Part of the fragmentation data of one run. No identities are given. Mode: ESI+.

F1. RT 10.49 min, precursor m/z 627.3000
107.0454=18; 115.1276=30; 177.1176=18; 209.0836=17; 243.1044=24; 268.0034=23; 276.1080=18; 303.1638=37; 310.2074=19; 335.8904=17; 389.0619=66; 454.8906=19; 477.9738=19; 481.8972=19; 493.2832=26; 500.5464=17; 523.3170=23; 571.3618=24; 578.1907=30; 579.0451=19; 584.6888=27; 586.3585=19; 601.3198=25; 625.3936=23; 627.3030=100

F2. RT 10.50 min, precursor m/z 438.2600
85.1109=55; 144.9922=61; 149.1373=71; 188.1383=47; 209.0415=63; 211.0719=53; 219.0658=53; 222.1452=71; 236.0917=53; 239.1035=50; 239.1536=71; 277.0936=47; 302.1821=63; 308.1201=50; 314.1270=53; 355.0405=50; 357.1777=53; 364.2270=95; 397.2036=55; 398.1854=55; 398.2349=100; 398.2697=55; 420.2782=50

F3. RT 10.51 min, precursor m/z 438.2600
95.0773=32; 125.0595=62; 131.0692=34; 175.1462=37; 178.8678=43; 182.9537=34; 200.8695=37; 210.1837=32; 239.1383=34; 251.1015=34; 279.2047=32; 284.1273=82; 295.1639=32; 312.2822=59; 321.2128=32; 324.1793=45; 334.0681=34; 349.2380=100; 357.1706=37; 367.2342=36; 396.2968=46; 397.1973=43; 397.2332=37; 398.2439=43; 399.2239=54; 407.0540=36; 420.1951=59

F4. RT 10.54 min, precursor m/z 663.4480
167.1428=18; 175.0963=22; 271.1409=18; 301.0440=31; 305.1513=21; 339.7914=20; 430.1823=20; 445.2771=23; 475.1368=23; 495.3357=20; 547.2322=21; 572.1011=18; 582.2529=18; 609.3353=23; 621.2213=20; 624.2681=100; 633.4729=20

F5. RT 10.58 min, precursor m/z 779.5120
133.0843=7; 218.8605=5; 233.0932=6; 321.1401=10; 337.2349=6; 371.3341=7; 397.2484=5; 468.3276=6; 555.0251=7; 609.2706=9; 619.0168=5; 661.1356=5; 665.3287=6; 680.3345=6; 695.1935=5; 723.2973=6; 755.4629=5; 779.5135=100

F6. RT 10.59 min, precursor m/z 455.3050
87.0591=39; 122.0373=73; 167.1041=37; 172.1106=35; 184.1679=35; 189.0578=58; 199.1363=34; 200.2048=41; 221.1196=76; 250.1267=37; 273.1357=48; 302.1518=35; 337.1150=35; 372.9734=34; 372.9891=45; 373.1617=35; 381.1019=41; 384.2448=34; 393.2944=34; 412.3188=48; 415.0049=47; 455.3050=100

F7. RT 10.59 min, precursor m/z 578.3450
120.0843=3; 227.1246=4; 260.2153=4; 281.1212=4; 287.1101=5; 305.2412=4; 306.8954=4; 314.1046=3; 323.0905=4; 351.1988=8; 365.2092=5; 378.2697=4; 410.2026=6; 411.1476=4; 413.1919=3; 468.3998=3; 480.7339=3; 490.3063=3; 503.2823=5; 504.3321=4; 533.3359=4; 565.3565=4; 578.3480=100

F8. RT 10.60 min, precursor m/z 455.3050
71.0823=30; 97.1051=100; 125.0997=30; 142.1255=60; 144.9257=30; 157.0647=27; 159.1063=31; 163.0541=27; 174.0927=27; 200.1968=30; 227.2028=27; 239.0851=30; 250.1855=37; 255.1216=28; 255.1776=43; 256.0636=30; 259.2052=27; 267.1221=28; 267.2782=43; 280.0532=27; 283.1021=37; 313.0539=27; 319.2273=49; 332.0367=33; 357.1526=39; 357.2737=27; 359.2177=27; 373.1499=31; 373.1726=48; 414.1961=27

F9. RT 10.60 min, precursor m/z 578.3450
155.0999=43; 168.1080=45; 221.1853=45; 224.9763=62; 244.1390=100; 257.2370=62; 317.2720=43; 321.2397=45; 327.0828=57; 342.2538=74; 360.1237=48; 374.7470=50; 381.1023=48; 389.9112=48; 430.8194=81; 452.1771=45; 462.3128=48; 514.3235=43; 532.3514=48; 537.1667=74; 537.2740=57; 561.4370=79

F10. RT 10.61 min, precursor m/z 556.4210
89.0622=100; 90.0653=30; 133.0830=86; 133.0977=30; 134.0834=34; 161.0158=25; 169.0244=27; 177.1178=61; 181.0428=25; 209.0972=35; 227.1283=28; 255.1694=25; 289.1752=35; 291.1726=25; 312.8436=42; 327.0623=51; 341.0716=31; 353.0953=32; 393.1850=27; 424.3326=41; 475.2850=28; 506.1650=25; 517.2829=39; 520.2565=30; 538.3615=77; 538.7790=25; 546.3566=27

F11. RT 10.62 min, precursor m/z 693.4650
157.9562=42; 158.9868=35; 254.9782=54; 288.1421=37; 291.9121=44; 367.2528=44; 393.1430=35; 436.7582=50; 447.9795=44; 501.9421=46; 579.1945=40; 590.1780=77; 611.0075=38; 612.0322=35; 648.4384=38; 663.8846=100; 680.7200=46

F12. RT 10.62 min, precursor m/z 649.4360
168.8914=71; 259.0932=64; 305.1364=100; 343.1423=75; 345.1857=64; 361.7520=86; 393.2051=96; 475.0150=64; 492.9205=75; 514.1882=71; 607.2381=93; 608.1316=86; 616.2722=71; 622.4305=68; 627.8386=79; 637.1533=71

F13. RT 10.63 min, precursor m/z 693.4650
177.1139=40; 184.0801=48; 190.0106=42; 233.1218=88; 264.1741=100; 310.8922=42; 311.2518=38; 315.1426=46; 378.8814=35; 404.2401=73; 405.1656=38; 439.1819=46; 448.0243=35; 468.9160=62; 505.0902=58; 547.0846=48; 573.3581=81; 574.3191=81; 608.1138=37; 621.8972=63; 678.3073=38

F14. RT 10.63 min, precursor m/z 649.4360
123.9439=65; 161.0902=32; 188.1002=42; 197.0809=72; 198.9910=67; 215.1395=79; 239.8944=91; 241.0684=35; 275.0831=46; 301.9420=72; 342.8332=49; 343.2015=35; 351.1447=46; 356.2754=33; 428.2296=60; 458.3613=32; 506.1823=100; 509.4445=32; 578.4399=40; 599.2932=32; 608.9620=33; 621.4012=32; 633.1995=42; 633.3313=32

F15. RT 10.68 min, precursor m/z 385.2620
109.0972=30; 113.0121=33; 116.9497=35; 171.1011=35; 199.0998=33; 204.1843=48; 236.1267=57; 245.9442=35; 249.1074=68; 256.8706=35; 269.2276=48; 281.1443=38; 316.2092=55; 325.2673=100; 325.3388=52; 326.2049=33; 342.2643=50; 344.2639=40

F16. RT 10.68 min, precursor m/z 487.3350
84.0135=20; 118.0645=15; 185.1338=23; 203.0716=15; 203.9053=15; 210.1520=15; 213.1653=15; 229.0843=28; 240.2004=15; 241.2438=25; 263.0055=23; 278.1454=16; 290.1880=39; 298.1852=15; 304.2052=27; 315.2144=33; 320.1267=40; 328.1456=16; 341.7962=16; 353.2420=22; 383.1740=16; 405.1794=15; 406.3170=15; 432.3188=33; 469.3466=17; 470.2231=15; 471.0426=18; 487.3279=100

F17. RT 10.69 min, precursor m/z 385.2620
80.9485=44; 119.0905=39; 123.0169=32; 123.1180=53; 189.1391=32; 190.0207=40; 200.1129=39; 203.1958=100; 219.0385=55; 223.9506=47; 227.1843=29; 245.0701=29; 271.1538=32; 275.1657=32; 301.1709=31; 344.3160=39; 345.2211=61; 368.2601=52; 368.2704=29

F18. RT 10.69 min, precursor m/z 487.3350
81.0722=12; 117.0919=16; 117.9586=14; 118.1004=43; 134.0797=17; 175.1363=12; 219.9445=14; 239.1186=16; 267.0597=12; 278.2423=17; 327.2325=12; 337.8141=12; 365.1753=12; 371.0969=24; 381.2456=14; 397.1543=27; 408.8054=16; 425.1606=12; 437.8966=12; 470.1870=13; 470.2124=36; 487.3383=100

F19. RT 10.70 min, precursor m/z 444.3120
73.0449=50; 114.0895=45; 133.0989=100; 151.0804=85; 161.1335=65; 167.9921=45; 175.0089=57; 184.0230=50; 203.1721=50; 218.8787=72; 223.1415=60; 229.1358=50; 232.0403=52; 243.2074=90; 265.1551=45; 265.1827=48; 354.0378=45; 358.1947=68; 362.0392=50; 399.2939=52; 425.2913=52

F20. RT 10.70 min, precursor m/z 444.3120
126.9614=22; 149.0240=25; 195.1214=30; 215.1695=100; 217.1914=29; 224.1365=28; 236.1703=28; 269.1607=29; 277.1028=22; 278.2391=22; 303.1970=25; 320.1743=24; 340.7536=23; 344.2258=24; 359.3211=28; 362.8409=22; 377.1245=23; 382.8536=24; 385.0740=22; 386.1781=34; 391.0889=25; 394.2139=29; 400.3023=29; 426.1568=33; 426.2890=24; 444.3116=29

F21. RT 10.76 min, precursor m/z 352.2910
67.0550=20; 77.0365=8; 81.0685=8; 82.0735=18; 91.0575=21; 93.0688=14; 93.0765=10; 95.0860=100; 95.0919=29; 101.9522=14; 107.0842=9; 109.1008=43; 111.0789=8; 114.0911=12; 119.0842=13; 121.1031=56; 122.1117=13; 127.0791=8; 135.1188=14; 137.1367=12; 152.0571=20; 153.1319=9; 173.1312=19; 175.1501=14; 177.0990=8; 181.1178=11; 191.1470=9; 191.1866=19; 203.1803=9; 249.1572=15; 250.1299=12; 265.1564=16; 277.1511=8; 280.2763=10; 297.1643=21; 335.2940=9

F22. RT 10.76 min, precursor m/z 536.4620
83.0894=67; 112.0702=34; 112.1085=42; 112.1148=100; 123.0446=32; 161.1338=52; 177.0259=30; 177.0695=30; 215.1254=35; 226.9336=39; 235.0826=30; 239.1415=32; 242.9129=45; 249.1752=35; 251.0958=55; 253.1059=44; 296.1360=35; 315.0457=35; 315.1571=30; 317.1798=30; 365.1895=35; 365.9955=35; 378.8239=40; 392.3838=37; 399.3585=34; 411.8318=30; 426.2451=34; 435.1057=34; 450.3534=49; 476.1699=34; 493.2432=32; 495.3022=72; 519.3720=32

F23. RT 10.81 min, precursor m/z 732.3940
183.0977=100; 184.0670=37; 205.9191=47; 221.1390=90; 262.0778=43; 410.3480=43; 439.2135=37; 469.1820=88; 528.3162=41; 599.3505=41; 637.3135=49; 637.4380=41; 641.7833=37; 658.6917=65; 672.9692=94; 673.4023=43; 675.5029=43; 687.9611=51; 689.4299=43; 691.2750=92; 701.1312=45

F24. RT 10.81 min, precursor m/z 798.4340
288.1332=5; 353.1689=3; 365.1426=3; 385.1731=3; 407.2296=3; 491.1173=3; 502.1713=3; 515.3109=3; 593.6767=3; 595.4363=3; 597.1948=3; 624.0324=3; 641.0543=3; 707.8915=3; 717.1968=3; 736.4373=4; 753.8611=3; 791.3747=4; 798.4434=100

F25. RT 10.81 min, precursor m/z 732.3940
80.0512=2; 83.0516=2; 89.0558=2; 124.0804=3; 131.0700=2; 133.0900=4; 177.1111=3; 217.1571=2; 219.1240=2; 233.1802=2; 321.0809=2; 344.9425=2; 367.2286=4; 371.1633=3; 386.1745=2; 400.2210=2; 419.2389=4; 452.9474=2; 503.3014=2; 507.2627=2; 515.2789=3; 522.0973=3; 527.8533=3; 529.1862=3; 529.3119=9; 530.0291=2; 530.1265=5; 530.7875=2; 546.3748=3; 586.6324=3; 617.2310=2; 650.2287=3; 695.2050=4; 715.3629=2; 729.7785=3; 732.4030=100

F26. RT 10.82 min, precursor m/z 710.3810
102.0639=1; 175.0901=1; 309.0186=1; 318.2450=1; 319.0895=1; 354.1812=2; 355.6883=1; 355.7898=1; 369.1021=1; 385.3620=1; 411.1295=2; 416.7929=1; 453.4337=1; 459.1121=1; 493.7453=1; 507.3184=2; 510.2818=1; 536.2192=1; 540.6519=1; 543.3638=1; 560.1938=1; 591.0049=1; 615.2370=1; 621.1857=1; 649.0739=6; 657.8467=1; 674.4913=1; 675.4653=2; 696.9346=1; 710.3907=100

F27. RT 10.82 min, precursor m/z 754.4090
160.1053=1; 262.8303=1; 266.1233=1; 281.0689=3; 301.0792=1; 310.1653=1; 422.1217=1; 441.7539=2; 456.7116=1; 477.1311=1; 485.7610=1; 601.8019=1; 603.2993=1; 623.9517=1; 646.1790=1; 685.8958=3; 689.4431=1; 696.4098=1; 698.1143=1; 707.4136=1; 713.3586=1; 754.4147=100

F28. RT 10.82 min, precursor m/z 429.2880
100.1083=33; 100.1156=76; 129.0674=100; 137.0614=46; 142.1276=69; 149.0238=43; 179.1410=33; 183.1429=33; 199.1142=35; 199.1440=33; 204.0923=33; 205.0551=39; 221.1166=46; 231.1456=39; 261.1358=50; 262.9851=41; 298.1734=33; 311.3031=35; 383.2855=33; 384.2101=37; 388.3077=52; 388.3395=54; 389.2421=39; 389.2865=39; 391.3276=33; 411.1862=44; 412.1729=44; 412.3001=78

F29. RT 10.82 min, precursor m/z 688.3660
90.9505=67; 105.0718=39; 225.0590=72; 240.9837=63; 260.1625=41; 271.1498=48; 277.9525=39; 286.1255=52; 301.8250=52; 311.2002=52; 381.3127=54; 385.1739=87; 461.0958=41; 472.1654=39; 505.3061=39; 549.2958=54; 551.8458=50; 601.2317=43; 608.3874=78; 611.1622=54; 636.3625=39; 636.8615=41; 643.1575=46; 663.3706=54; 666.3473=50; 675.4240=43; 680.4877=100

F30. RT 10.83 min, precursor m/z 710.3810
89.0612=1; 105.0690=1; 106.0760=1; 130.0943=1; 163.1134=1; 193.0907=1; 271.1510=1; 273.1796=1; 328.0550=1; 371.8311=1; 380.7733=1; 398.3901=1; 404.3214=1; 444.3324=1; 476.5027=1; 484.8751=1; 487.8010=1; 515.0989=1; 545.8830=1; 611.0464=1; 611.2537=1; 626.9918=1; 640.9020=1; 658.3267=1; 688.4821=1; 710.3884=100

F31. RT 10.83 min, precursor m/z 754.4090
105.0669=39; 199.1523=46; 203.1655=37; 209.1373=50; 281.0424=37; 324.0954=39; 338.1665=33; 459.1005=33; 483.1362=50; 491.2068=33; 506.7504=67; 562.9507=37; 593.3079=33; 618.6996=35; 623.7289=43; 638.3906=39; 652.0558=54; 684.4623=35; 691.1636=50; 736.3563=100

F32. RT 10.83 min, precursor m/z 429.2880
100.1121=83; 100.1185=40; 107.0530=52; 111.0461=52; 133.1086=46; 134.1012=40; 169.1135=42; 185.0258=42; 197.1384=79; 211.1551=52; 213.0644=42; 227.0907=40; 247.1693=37; 306.8130=37; 315.1577=50; 342.2377=42; 388.2507=100; 389.1828=42; 400.7520=37; 429.2827=46

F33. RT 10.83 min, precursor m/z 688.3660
133.0914=34; 175.1336=34; 178.9959=34; 252.8730=33; 271.1594=33; 337.2241=38; 353.2325=30; 387.1723=51; 436.5005=89; 457.0105=33; 461.3036=70; 472.7540=34; 500.7558=100; 531.1760=39; 565.2916=34; 567.2179=30; 575.1753=30; 585.2207=31; 592.4424=51; 596.3185=30; 601.5607=54; 606.7875=31; 607.0753=31; 610.5079=38; 621.5376=43; 644.7027=43; 648.4692=36; 671.2784=43; 675.3842=30; 683.5966=33

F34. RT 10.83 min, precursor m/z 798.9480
221.1375=5; 385.1700=5; 460.1264=8; 514.6680=6; 534.8193=5; 581.2953=7; 590.0787=6; 596.1439=8; 596.7174=6; 613.0110=5; 617.0432=5; 671.2744=13; 707.3793=5; 715.9771=6; 798.9597=100

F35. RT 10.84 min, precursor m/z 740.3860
97.0612=24; 210.9120=21; 221.1191=31; 237.1513=21; 288.7912=32; 298.1451=21; 428.1920=28; 443.1653=39; 463.2497=25; 471.1543=26; 484.6771=31; 529.2130=21; 556.9526=22; 581.1478=39; 597.2050=28; 621.9311=24; 653.8206=22; 663.2636=28; 710.3766=41; 710.9081=34; 718.3945=100; 718.8642=26; 719.7921=29

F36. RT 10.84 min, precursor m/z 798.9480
271.1454=3; 311.2684=10; 367.2196=3; 455.2146=4; 473.1365=3; 499.0831=3; 538.5155=3; 540.7200=3; 567.3220=3; 588.0365=3; 609.6050=3; 663.8452=4; 676.7072=3; 710.4069=3; 798.9425=100

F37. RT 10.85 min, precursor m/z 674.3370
107.0849=43; 151.0852=100; 265.1569=48; 306.1449=67; 385.1757=43; 459.2001=43; 464.0883=93; 489.2895=74; 502.3409=45; 543.4506=69; 557.6575=50; 586.3184=71; 616.2797=50; 632.9547=64; 633.3193=45; 644.8583=90; 652.3273=43; 654.6529=55

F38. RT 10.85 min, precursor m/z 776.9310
283.9424=2; 382.8567=4; 452.1989=3; 463.2394=2; 480.3160=4; 487.3347=7; 505.8475=3; 594.1616=4; 596.8791=9; 601.2582=2; 602.4165=6; 612.9136=3; 622.6541=3; 626.9263=4; 649.3123=3; 656.1126=2; 658.8842=6; 694.9686=3; 695.1231=5; 699.3789=5; 719.3313=3; 752.9776=4; 760.3152=3; 776.9287=100

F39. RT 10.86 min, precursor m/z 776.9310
179.1488=2; 256.9280=2; 258.1347=2; 281.0918=3; 385.1738=3; 411.2798=2; 447.2672=2; 527.3539=2; 538.7814=2; 547.0677=2; 561.0847=2; 575.8050=3; 590.5850=2; 591.5884=4; 592.8011=2; 597.2563=2; 600.3655=2; 629.9101=2; 685.7773=2; 692.3647=2; 720.5230=2; 731.4134=2; 737.2360=3; 776.9313=100

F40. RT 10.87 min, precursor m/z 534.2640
105.0760=100; 143.0223=31; 170.0972=31; 227.1308=34; 228.9872=34; 247.0728=31; 271.2079=34; 271.8669=31; 321.7093=31; 331.1740=42; 339.2503=54; 365.1916=61; 375.2039=32; 385.1771=32; 391.2556=85; 407.2234=32; 408.7813=32; 413.1852=41; 418.2199=31; 419.2247=31; 422.2379=31; 427.9720=32; 429.2045=39; 444.3768=41; 445.2762=69; 449.1979=47; 452.8263=34; 453.1609=44; 455.6815=32; 474.8850=34; 482.2573=31; 493.3071=39; 507.2565=36

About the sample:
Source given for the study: cover crops
Preparation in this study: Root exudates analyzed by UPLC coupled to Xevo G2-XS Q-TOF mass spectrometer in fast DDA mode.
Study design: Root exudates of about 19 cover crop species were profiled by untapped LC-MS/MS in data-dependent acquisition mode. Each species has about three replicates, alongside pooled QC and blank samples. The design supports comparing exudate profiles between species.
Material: root exudate
Title: CoverCrop RootExudates LCMS/MS DDA
